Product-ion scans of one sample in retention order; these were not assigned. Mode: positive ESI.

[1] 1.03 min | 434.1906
idx;M/Z;Intensity
1;434.1910;100
2;169.0970;13
3;311.9739;11
4;321.9117;9
5;288.0579;8
6;372.1544;8
7;363.0297;7
8;170.0947;7
9;215.0943;7
10;384.1828;7
11;392.1756;7
12;306.1249;6
13;132.0983;6
14;201.0653;6
15;333.2794;6
16;137.1300;6
17;261.9961;6
18;145.0419;6
19;310.8943;6
20;246.1259;5
21;289.1637;5
22;367.9944;5
23;416.1730;5
24;201.0973;5
25;235.1293;5
26;237.1724;5
27;427.1462;5
28;309.1272;5

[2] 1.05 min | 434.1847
idx;M/Z;Intensity
1;434.1895;100
2;247.0660;12
3;139.1128;12
4;120.0792;10
5;356.1684;9
6;386.0305;9
7;276.0819;9
8;337.1951;8
9;118.0871;8
10;300.9181;8
11;229.1193;8
12;325.1507;8
13;388.6596;7
14;236.0581;7
15;375.0894;7
16;184.1201;6
17;261.1482;6
18;217.9740;6
19;203.0704;6
20;291.1995;6
21;260.0805;6
22;298.9815;6
23;337.0197;5
24;248.9082;5
25;266.0256;5
26;377.0162;5
27;169.0970;5
28;279.9476;5

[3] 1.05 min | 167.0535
idx;M/Z;Intensity
1;120.0802;100
2;121.0817;12
3;84.9588;7
4;149.0594;6
5;143.9942;5
6;131.0456;4
7;103.0524;3
8;125.9876;3
9;111.8933;2

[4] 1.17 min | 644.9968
idx;M/Z;Intensity
1;487.2705;100
2;280.2773;88
3;643.2478;73
4;426.0668;56
5;389.2204;52
6;273.9961;50
7;361.9894;48
8;360.9024;46
9;525.8212;44
10;429.9334;42
11;404.8305;38
12;522.6712;38
13;597.1871;38
14;612.8503;38
15;374.9355;37
16;473.7976;37
17;549.0378;37
18;578.8875;35
19;264.8727;31
20;324.1523;31

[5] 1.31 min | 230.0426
idx;M/Z;Intensity
1;230.0387;100
2;143.0276;61
3;97.0660;60
4;193.1292;55
5;79.0525;44
6;202.0032;44
7;156.9762;42
8;187.9936;42
9;212.1574;42
10;126.0761;35
11;170.0435;35
12;107.0796;34
13;189.0271;34
14;213.9396;34
15;169.0949;32
16;177.0914;27

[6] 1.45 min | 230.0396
idx;M/Z;Intensity
1;230.0393;100
2;165.0005;80
3;211.1088;75
4;84.0793;59
5;206.1350;59
6;212.0565;59
7;101.0545;57
8;219.0116;57
9;214.0855;55
10;183.0181;53
11;213.0790;41
12;207.0371;37
13;161.0899;33

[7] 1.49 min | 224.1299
idx;M/Z;Intensity
1;165.0533;100
2;209.1015;11
3;121.0290;10
4;81.0708;10
5;165.0046;9
6;207.0491;9
7;80.0472;8
8;137.9659;8
9;141.0996;8
10;174.9894;8
11;198.1395;8
12;198.9957;8
13;121.0618;8
14;177.0805;8
15;166.0564;7
16;145.0424;7
17;103.0381;7
18;164.0696;7
19;190.9602;7
20;146.0616;6
21;172.9468;6
22;208.0550;6
23;222.1881;6
24;149.1091;6
25;178.0844;5
26;119.0498;5
27;209.0469;5

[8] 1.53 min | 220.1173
idx;M/Z;Intensity
1;220.1149;100
2;90.0536;28
3;125.0783;19
4;202.1084;11
5;184.1023;10
6;178.0619;9
7;103.0747;7
8;218.0126;7
9;154.9365;7
10;209.0659;6
11;201.1734;6
12;196.9421;6
13;176.0926;4
14;177.0210;4
15;184.0764;4
16;138.8767;4
17;152.9621;4

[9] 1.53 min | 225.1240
idx;M/Z;Intensity
1;165.0533;100
2;209.1013;25
3;121.0270;14
4;201.1391;8
5;97.0996;8
6;203.8857;8
7;163.0744;6
8;193.0434;6
9;122.0265;6
10;123.0384;6
11;179.1432;5
12;207.9508;5
13;191.0772;5
14;215.0167;5
15;166.8729;4

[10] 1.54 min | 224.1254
idx;M/Z;Intensity
1;165.0537;100
2;224.1278;93
3;121.0277;29
4;146.0581;18
5;166.0589;17
6;163.0975;16
7;209.0964;15
8;189.1305;10
9;206.2014;7
10;95.0862;6
11;138.9746;6
12;179.9536;6
13;177.0899;6
14;122.0932;6
15;131.0469;6
16;194.9473;6
17;205.1156;6
18;159.9744;5
19;177.9821;4
20;208.0659;4
21;146.1357;3

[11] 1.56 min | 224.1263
idx;M/Z;Intensity
1;165.0551;100
2;224.1289;59
3;121.0284;19
4;166.0587;11
5;89.0577;11
6;209.0970;8
7;196.9791;7
8;139.0580;7
9;219.0213;6
10;121.0869;5
11;182.9001;5
12;190.0448;5
13;159.9712;5
14;178.9959;5
15;83.0455;4
16;77.0506;4
17;171.0036;4
18;191.0829;4
19;97.1032;4
20;218.9693;4
21;207.2030;3
22;133.0645;3
23;161.9738;3
24;163.0993;3
25;134.9526;3

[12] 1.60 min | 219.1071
idx;M/Z;Intensity
1;217.1073;100
2;219.1081;62
3;184.0909;58
4;140.0770;43
5;116.0313;41
6;125.0376;36
7;124.1177;31
8;174.0847;31
9;158.1142;27
10;215.1202;23
11;84.9618;21
12;163.1101;21
13;117.0298;20
14;165.1607;19

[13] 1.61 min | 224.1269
idx;M/Z;Intensity
1;165.0541;100
2;224.1244;62
3;166.0591;15
4;121.0264;13
5;191.0929;10
6;141.9560;9
7;167.0610;8
8;219.0167;8
9;77.9062;6
10;124.1195;6
11;209.0911;5
12;89.0561;5
13;133.0814;5
14;192.0645;5
15;147.0664;5
16;179.1737;4
17;146.0605;4
18;164.9837;4
19;188.9200;3
20;202.0845;3

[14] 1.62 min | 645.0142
idx;M/Z;Intensity
1;353.9821;100
2;262.0458;95
3;437.0938;89
4;566.0085;86
5;324.9970;84
6;617.4510;73
7;574.9962;68
8;604.7867;68
9;608.5488;68
10;431.9480;59
11;642.3582;59
12;304.9982;57
13;290.0482;51
14;398.3390;49
15;645.0213;43

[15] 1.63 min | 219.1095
idx;M/Z;Intensity
1;217.1059;100
2;200.0868;18
3;184.0762;18
4;168.0391;17
5;202.1036;17
6;196.9240;16
7;217.0577;16
8;168.9928;15
9;130.0486;14
10;195.0235;13
11;195.9363;12
12;201.1620;11
13;214.9077;11
14;131.0575;11
15;148.0598;10
16;194.9429;9

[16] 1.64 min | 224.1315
idx;M/Z;Intensity
1;165.0531;100
2;121.0272;15
3;209.1008;13
4;191.0911;10
5;166.0579;9
6;163.0963;7
7;151.0845;6
8;102.9705;5
9;133.0854;4
10;188.1273;4
11;222.2303;3
12;151.9976;3
13;213.9973;3
14;122.0322;2

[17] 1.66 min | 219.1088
idx;M/Z;Intensity
1;217.1024;100
2;219.1124;63
3;217.0762;27
4;162.0093;18
5;216.9818;17
6;165.0918;16
7;203.1821;16
8;148.0587;15
9;183.0073;15
10;209.0715;15
11;95.0481;13
12;157.0588;12
13;177.0194;9
14;130.0464;9

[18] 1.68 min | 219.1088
idx;M/Z;Intensity
1;217.1031;100
2;98.9877;29
3;214.9264;29
4;127.0774;27
5;130.0468;26
6;196.9202;17
7;119.0894;16

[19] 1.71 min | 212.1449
idx;M/Z;Intensity
1;195.1210;100
2;89.0594;14
3;151.0976;11
4;107.0677;7
5;133.0858;7
6;177.1082;6
7;90.0627;4
8;165.9780;4
9;196.1234;4
10;145.0761;4
11;153.0527;4
12;201.9951;3
13;192.9156;3
14;124.1199;3

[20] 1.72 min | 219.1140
idx;M/Z;Intensity
1;219.1117;100
2;217.1059;97
3;164.9693;19
4;214.9285;15
5;123.0822;15
6;148.0549;15
7;217.0645;15
8;102.9628;13
9;192.0347;13
10;81.0695;12
11;209.0363;12
12;84.9596;11
13;173.1243;10
14;200.1276;8

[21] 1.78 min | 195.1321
idx;M/Z;Intensity
1;89.0586;100
2;133.0847;65
3;177.1114;8
4;90.0624;5
5;107.0701;5
6;151.0966;4
7;149.0896;4
8;121.0677;3
9;153.9507;3
10;151.0766;3
11;139.9782;3
12;188.1104;3
13;170.9695;3
14;176.0999;2

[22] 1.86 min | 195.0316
idx;M/Z;Intensity
1;89.0590;100
2;133.0856;71
3;177.1118;18
4;151.0969;5
5;153.0501;5
6;169.0717;5
7;107.0463;4
8;134.0888;4
9;140.0653;4
10;195.0286;4
11;107.0689;3
12;143.9912;3
13;163.0778;3
14;113.9399;3
15;178.1172;3
16;135.0420;2

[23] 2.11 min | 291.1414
idx;M/Z;Intensity
1;291.1407;100
2;289.1728;15
3;225.0060;9
4;289.0780;9
5;127.0373;8
6;147.0805;7
7;171.0196;7
8;273.1427;7
9;141.0590;7
10;266.9216;7
11;173.0465;6
12;230.1375;6
13;132.0662;6
14;133.0844;6
15;276.0261;6
16;222.9419;6
17;245.1526;6
18;289.1302;6
19;191.1425;5
20;287.1483;5
21;214.9186;5
22;263.1059;5
23;275.2532;5
24;219.1021;5
25;246.0084;5
26;125.0339;4
27;166.0594;4
28;204.8964;4

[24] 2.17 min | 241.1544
idx;M/Z;Intensity
1;89.0588;100
2;133.0831;44
3;134.0898;39
4;239.1461;19
5;90.0633;13
6;107.0729;11
7;91.0641;10
8;178.1153;10
9;108.0708;9
10;168.0570;7
11;197.0939;7
12;151.0943;6
13;139.0684;6
14;205.1047;6
15;176.1449;6
16;223.1061;6
17;155.0405;5
18;220.1245;5
19;147.1129;5
20;111.1163;5
21;135.0940;4
22;175.0081;4
23;203.0266;4
24;222.1244;4
25;150.0658;4
26;131.0457;4
27;232.0181;4
28;138.0536;3

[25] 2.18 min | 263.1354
idx;M/Z;Intensity
1;261.1312;100
2;263.1357;24

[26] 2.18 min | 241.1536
idx;M/Z;Intensity
1;89.0583;100
2;133.0841;51
3;90.0606;48
4;134.0889;48
5;239.1486;22
6;178.1169;19
7;241.1522;19
8;177.1134;8
9;151.0970;7
10;135.0910;7
11;132.9030;7
12;195.1241;5
13;87.0457;4
14;91.0590;4
15;94.0667;4
16;131.0670;4
17;134.0633;4
18;130.0868;4
19;107.0695;4
20;178.0832;4
21;92.0760;3
22;182.0862;3
23;213.0075;3
24;226.0529;3
25;196.1288;3
26;176.9851;3
27;180.1007;3
28;165.0482;3

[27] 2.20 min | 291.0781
idx;M/Z;Intensity
1;289.0885;100
2;291.0816;96
3;231.0822;12
4;172.0635;11
5;115.0086;9
6;132.8544;8
7;265.0933;8
8;144.1051;8
9;221.0698;8
10;257.0251;8
11;244.1188;8
12;219.1577;7
13;193.0650;7
14;169.0745;7
15;117.0817;7
16;145.0164;7
17;218.0699;7
18;274.1554;7
19;124.9912;6
20;202.1116;6
21;213.2032;6
22;251.0854;6
23;109.0295;5
24;152.0275;5
25;289.2431;5
26;89.0594;5
27;198.0892;5
28;91.0571;5

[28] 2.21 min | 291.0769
idx;M/Z;Intensity
1;289.0883;100
2;291.0803;70
3;289.1856;20
4;221.0692;18
5;177.0382;12
6;251.0825;9
7;221.0158;9
8;246.1556;9
9;276.0487;8
10;204.1471;8
11;247.0697;8
12;116.0703;8
13;151.0239;8
14;196.1317;8
15;115.0076;7
16;159.0331;7
17;188.0987;7
18;274.1638;7
19;177.0954;7
20;195.1240;6
21;218.1029;6
22;243.1507;6
23;195.0537;6
24;196.0044;6
25;233.0881;6
26;156.0988;6
27;203.0559;5
28;183.0912;5

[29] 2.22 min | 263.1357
idx;M/Z;Intensity
1;261.1302;100
2;263.1357;28
3;261.0884;3
4;245.0887;3
5;181.0005;2
6;231.1134;2

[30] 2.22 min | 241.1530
idx;M/Z;Intensity
1;134.0892;100
2;133.0873;81
3;89.0585;79
4;90.0613;65
5;239.1451;33
6;178.1180;30
7;241.1501;28
8;91.0623;24
9;196.1224;23
10;152.0986;17
11;193.0452;14
12;108.0748;13
13;223.1308;13
14;151.1043;12
15;207.0014;11
16;125.0475;11
17;136.9026;11
18;177.1096;11
19;181.0987;10
20;222.1065;10
21;180.1032;9
22;163.0374;9
23;163.1115;9
24;179.1131;9
25;211.1121;8
26;193.0025;8
27;195.1197;8
28;181.0623;7

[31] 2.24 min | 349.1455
idx;M/Z;Intensity
1;349.1502;100
2;275.1045;18
3;218.1073;7
4;291.1190;6
5;207.9821;6
6;154.0568;5
7;95.0479;5
8;313.1634;5
9;167.1178;5
10;217.1061;5
11;287.0651;5
12;347.2270;5
13;91.0562;4
14;147.0448;4
15;211.1316;4
16;279.0505;4
17;292.9173;4
18;257.1879;4
19;267.0153;4
20;312.1366;4
21;347.0869;4
22;140.0699;4
23;251.0699;4
24;154.0196;4
25;223.1136;4
26;235.1510;4
27;263.1046;4
28;313.2064;4

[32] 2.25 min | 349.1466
idx;M/Z;Intensity
1;349.1451;100
2;347.2216;8
3;184.0950;6
4;312.1740;6
5;293.1424;5
6;175.1123;5
7;99.0771;5
8;239.0710;5
9;335.8308;5
10;220.0996;5
11;209.1051;4
12;298.0230;4
13;99.0460;4
14;131.0707;4
15;144.0992;4
16;205.9993;4
17;168.0917;4
18;207.2062;4
19;208.1437;4
20;347.0868;4
21;254.0746;4
22;333.1907;3
23;289.0099;3
24;291.0629;3
25;169.1585;3
26;217.1029;3
27;284.1290;3
28;286.0237;3

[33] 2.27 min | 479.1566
idx;M/Z;Intensity
1;479.1575;100
2;476.2434;20
3;416.7507;12
4;243.0721;12
5;325.1318;12
6;217.1621;11
7;355.1776;11
8;467.2518;11
9;349.2062;11
10;97.0265;10
11;197.0252;10
12;161.1354;9
13;207.0970;9
14;295.1690;9
15;327.0650;9
16;367.1433;9
17;247.1329;9
18;387.1324;9
19;289.0798;9
20;375.0238;9
21;383.0648;9
22;117.0653;8
23;180.0464;8
24;251.9746;8
25;331.1660;8
26;403.8851;8
27;395.1651;8
28;408.1689;8

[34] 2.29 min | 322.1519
idx;M/Z;Intensity
1;303.1420;100
2;322.1559;30
3;304.1437;21
4;277.0895;9
5;289.9844;8
6;215.0600;8
7;115.9120;8
8;284.2201;8
9;237.0952;7
10;125.1369;6
11;251.0170;6
12;287.0818;6
13;176.0914;6
14;131.0815;5
15;169.1344;5
16;193.9611;5
17;259.0962;5
18;320.1343;4
19;179.0314;4
20;243.1925;4
21;257.9988;4
22;179.1104;4
23;233.0670;4
24;263.1508;4
25;220.1292;4
26;264.1187;4
27;302.1181;4
28;303.0829;4

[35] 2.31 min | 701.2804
idx;M/Z;Intensity
1;701.2904;100
2;644.0230;11
3;512.6046;11
4;339.1446;10
5;699.5549;10
6;333.0593;10
7;209.1363;10
8;405.1330;10
9;554.8692;10
10;129.0535;9
11;699.0512;9
12;521.0302;9
13;184.0943;8
14;369.1000;8
15;477.9750;8
16;575.5149;8
17;640.0008;8
18;681.9177;8
19;380.2076;8
20;626.6595;8
21;319.0898;8
22;599.0347;8
23;657.3865;8
24;142.9372;7
25;189.0431;7
26;389.0143;7
27;482.2305;7
28;517.0901;7

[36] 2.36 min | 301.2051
idx;M/Z;Intensity
1;283.1748;100
2;133.0851;23
3;89.0587;20
4;284.1786;14
5;177.1116;11
6;195.1222;3
7;239.1485;2
8;285.1814;2

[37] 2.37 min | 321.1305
idx;M/Z;Intensity
1;319.1362;100
2;321.1311;15
3;261.1292;6

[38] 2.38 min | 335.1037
idx;M/Z;Intensity
1;335.1020;100
2;333.1146;75
3;251.0765;18
4;177.0408;11
5;275.1124;10
6;277.1018;7
7;291.1102;5
8;259.0851;5
9;311.0044;4
10;313.0829;4
11;237.1062;4
12;301.0891;4
13;121.0280;4
14;265.0878;4
15;316.0002;4
16;225.0625;3
17;291.0518;3
18;309.9955;3
19;96.9939;3
20;163.0333;3
21;191.0786;3
22;151.1136;3
23;184.0671;3
24;241.1155;3
25;321.1219;3
26;247.0918;3
27;278.8166;3
28;207.0315;3

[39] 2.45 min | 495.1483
idx;M/Z;Intensity
1;495.1466;100
2;375.1987;5
3;493.1365;3
4;415.2339;2
5;415.1998;2
6;195.0610;2
7;265.1028;2
8;317.2013;1
9;417.0918;1
10;103.0378;1
11;177.1086;1
12;493.2174;1
13;153.0671;1
14;396.2227;1
15;235.1204;1
16;217.0741;1
17;309.1300;1
18;359.2617;1
19;320.9712;1
20;101.0587;1
21;216.0643;1
22;302.1395;1
23;278.1066;1
24;492.2861;1
25;142.9379;1
26;484.8132;1
27;183.0198;1
28;245.0139;1

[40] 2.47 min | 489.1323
idx;M/Z;Intensity
1;489.1371;100
2;393.2042;48
3;409.1714;37
4;487.1714;22
5;207.0580;22
6;407.1923;20
7;233.0655;17
8;189.0481;16
9;251.0770;16
10;289.1297;15
11;408.1960;13
12;423.2257;11
13;249.1107;11
14;394.2318;11
15;486.1324;11
16;290.9690;10
17;167.0328;10
18;375.2241;10
19;349.1758;10
20;425.0676;10
21;225.0657;9
22;477.7169;9
23;346.0438;9
24;347.1858;9
25;198.0854;8
26;282.1548;8
27;311.1301;8
28;469.7263;8

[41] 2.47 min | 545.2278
idx;M/Z;Intensity
1;545.2299;100
2;219.0608;19
3;349.1915;13
4;486.7032;12
5;127.0632;11
6;475.1273;9
7;243.1244;9
8;542.3076;9
9;158.0833;9
10;523.1197;9
11;375.1991;8
12;261.1235;8
13;218.0218;8
14;506.1541;8
15;313.1653;8
16;417.0834;8
17;279.0917;7
18;307.1086;7
19;507.5035;7
20;204.0100;7
21;253.1460;7
22;364.0937;7
23;542.1884;7
24;333.0927;7
25;333.0352;6
26;217.1589;6
27;348.0487;6
28;359.2560;6

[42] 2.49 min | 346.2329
idx;M/Z;Intensity
1;327.2010;100
2;133.0852;37
3;89.0586;29
4;328.2041;27
5;177.1117;18
6;344.2279;6
7;221.1380;4
8;329.2061;4
9;239.1474;4
10;134.0885;3
11;283.1752;3
12;178.1155;2

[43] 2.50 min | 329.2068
idx;M/Z;Intensity
1;133.0850;100
2;327.2008;95
3;89.0586;91
4;177.1118;37
5;239.1478;8
6;134.0892;8
7;221.1380;8
8;283.1754;7
9;90.0624;6
10;178.1151;5
11;107.0691;4
12;329.2063;3
13;195.1209;3

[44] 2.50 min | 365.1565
idx;M/Z;Intensity
1;365.1554;100
2;363.1624;76
3;305.1583;3
4;321.1201;3
5;233.0648;2
6;183.0796;2
7;275.0990;2
8;241.0800;2
9;286.2852;2
10;346.1637;2
11;175.0643;2
12;243.1203;2
13;309.1064;2
14;177.0409;2
15;318.1616;2

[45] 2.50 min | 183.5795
idx;M/Z;Intensity
1;161.0646;100
2;139.0510;39
3;126.0437;20
4;163.0303;15
5;148.0576;13
6;145.0151;11
7;159.9606;8
8;181.0390;8
9;100.9900;3
10;176.9920;3
11;141.9575;3
12;100.8852;3
13;171.0465;3
14;174.0680;3
15;181.1170;3

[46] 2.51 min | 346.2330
idx;M/Z;Intensity
1;327.2008;100
2;133.0851;31
3;89.0587;25
4;328.2039;24
5;177.1118;15
6;344.2274;7
7;329.2063;4
8;221.1379;4
9;283.1746;3
10;239.1483;3
11;134.0887;3

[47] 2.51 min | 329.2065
idx;M/Z;Intensity
1;133.0853;100
2;327.2007;97
3;89.0587;86
4;177.1113;39
5;239.1486;9
6;134.0878;9
7;283.1750;8
8;221.1386;6
9;90.0621;5
10;178.1146;5
11;329.2054;5
12;87.0436;3
13;107.0690;3

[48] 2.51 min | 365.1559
idx;M/Z;Intensity
1;363.1612;100
2;365.1583;37
3;305.1559;8

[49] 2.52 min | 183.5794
idx;M/Z;Intensity
1;161.0651;100
2;139.0500;43
3;148.0551;27
4;163.0281;18
5;126.0436;17
6;145.0153;14
7;181.0361;8
8;100.9902;7
9;137.0124;7
10;148.0802;6
11;150.0525;5
12;161.1970;5
13;122.0368;5
14;174.0499;5
15;179.0250;4
16;115.0326;4
17;113.0363;4
18;165.0991;4

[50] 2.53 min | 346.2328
idx;M/Z;Intensity
1;327.2008;100
2;89.0588;44
3;133.0853;42
4;328.2042;29
5;177.1115;16
6;344.2276;6
7;329.2068;5
8;221.1380;5
9;239.1489;3
10;283.1750;3
11;90.0623;3
12;134.0887;3

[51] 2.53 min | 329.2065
idx;M/Z;Intensity
1;327.2009;100
2;133.0852;100
3;89.0586;89
4;177.1122;44
5;221.1364;9
6;283.1750;8
7;239.1476;7
8;134.0892;7
9;90.0613;5
10;329.2059;4
11;178.1151;2
12;222.1426;2
13;87.0421;2
14;107.0694;2

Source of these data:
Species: Homo sapiens
Instrument: maXis
Preparation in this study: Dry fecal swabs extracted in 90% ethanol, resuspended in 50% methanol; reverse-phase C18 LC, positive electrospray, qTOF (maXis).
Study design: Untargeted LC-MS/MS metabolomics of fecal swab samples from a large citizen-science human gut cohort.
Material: feces
Extract: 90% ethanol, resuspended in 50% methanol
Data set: AmericanGut3K dataset
Tags: Fecal
MassIVE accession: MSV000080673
